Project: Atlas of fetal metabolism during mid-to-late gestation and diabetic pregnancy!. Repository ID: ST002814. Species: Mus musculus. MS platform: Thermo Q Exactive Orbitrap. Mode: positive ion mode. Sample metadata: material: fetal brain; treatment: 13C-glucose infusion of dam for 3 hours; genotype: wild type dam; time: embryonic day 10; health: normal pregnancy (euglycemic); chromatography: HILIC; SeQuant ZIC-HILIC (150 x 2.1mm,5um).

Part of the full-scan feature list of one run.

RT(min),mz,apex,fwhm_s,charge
17.70,172.169,4.2e3,36,-
17.70,113.071,3.7e3,54,-
17.76,216.867,1.3e5,29,-
17.76,178.873,6.4e4,22,-
17.76,260.857,5.2e4,25,-
17.76,298.813,5.0e4,22,-
17.76,212.127,3.9e4,32,-
17.76,360.813,3.5e4,22,-
17.76,322.857,3.2e4,29,-
17.76,277.094,3.1e4,74,-
17.76,276.831,2.6e4,22,-
17.76,382.795,2.5e4,25,-
17.76,218.865,2.5e4,29,-
17.76,606.752,2.0e4,22,-
17.76,628.733,1.7e4,25,-
17.76,232.841,1.6e4,22,-
17.76,300.811,1.6e4,22,-
17.76,506.795,1.5e4,22,-
17.76,338.805,1.5e4,22,-
17.76,338.831,1.4e4,22,-
17.76,460.769,1.3e4,22,-
17.76,422.813,1.3e4,22,-
17.76,728.689,1.2e4,15,-
17.76,644.707,1.1e4,15,-
17.76,522.770,1.1e4,15,-
17.76,622.726,1.1e4,15,-
17.76,362.811,1.0e4,22,-
17.76,212.136,1.0e4,29,-
17.76,544.751,1.0e4,18,-
17.76,376.787,1.0e4,15,-
17.76,398.770,8.8e3,15,-
17.76,466.778,8.2e3,18,-
17.76,608.750,8.0e3,15,-
17.76,690.733,7.5e3,18,-
17.76,278.829,7.2e3,15,-
17.76,516.842,7.2e3,22,-
17.76,360.828,6.4e3,22,-
17.76,238.875,6.1e3,15,-
17.76,240.886,4.9e3,25,-
17.76,426.800,4.6e3,15,-
17.76,87.045,4.0e3,73,-
17.76,185.154,3.4e3,62,-
17.82,340.830,1.3e4,29,-
17.82,250.843,9.9e3,18,-
17.82,320.836,9.9e3,25,-
17.82,422.777,8.7e3,25,-
17.82,406.802,8.4e3,33,-
17.82,304.862,7.7e3,25,-
17.82,356.805,6.8e3,18,-
17.82,254.864,6.3e3,15,-
17.82,282.880,5.6e3,18,-
17.82,488.745,5.3e3,15,-
17.82,157.979,5.2e3,36,-
17.82,212.912,5.1e3,22,-
17.82,438.751,5.0e3,15,-
17.82,142.123,4.4e3,130,-
17.88,238.891,1.8e4,29,-
17.88,218.891,1.7e4,25,-
17.88,194.877,1.5e4,29,-
17.88,324.856,1.4e4,40,-
17.88,172.919,1.3e4,29,-
17.88,152.920,1.1e4,29,-
17.88,274.858,1.0e4,22,-
17.88,316.815,9.9e3,25,-
17.88,174.896,9.4e3,22,-
17.88,218.860,6.6e3,22,-
17.88,212.852,6.0e3,15,-
17.88,351.131,4.7e3,43,-
17.88,165.113,3.7e3,32,-
17.94,212.015,3.2e4,50,-
17.94,156.945,2.5e4,81,-
17.94,234.869,2.2e4,33,-
17.94,300.841,1.8e4,33,-
17.94,196.878,1.5e4,33,-
17.94,137.980,1.5e4,44,-
17.94,258.884,1.4e4,33,-
17.94,153.958,1.2e4,44,-
17.94,211.957,8.7e3,44,-
17.94,218.042,7.5e3,43,-
17.94,316.868,6.9e3,18,-
17.94,117.066,6.2e3,331,-
17.94,258.852,6.1e3,29,-
17.94,196.938,6.1e3,47,-
17.94,220.889,6.0e3,18,-
17.94,235.117,5.6e3,307,-
17.94,300.201,3.6e3,25,-
18.00,219.929,1.2e4,40,-
18.00,234.922,9.6e3,33,-
18.00,394.845,8.6e3,22,-
18.00,390.828,6.8e3,43,-
18.00,278.912,6.4e3,29,-
18.00,112.931,5.7e3,33,-
18.00,235.957,5.5e3,47,-
18.00,300.894,5.0e3,32,-
18.00,322.902,4.7e3,29,-
18.00,212.941,4.5e3,18,-
18.06,209.069,6.1e4,65,1
18.06,218.895,3.7e4,40,-
18.06,202.918,3.0e4,33,1
18.06,142.026,2.8e4,47,-
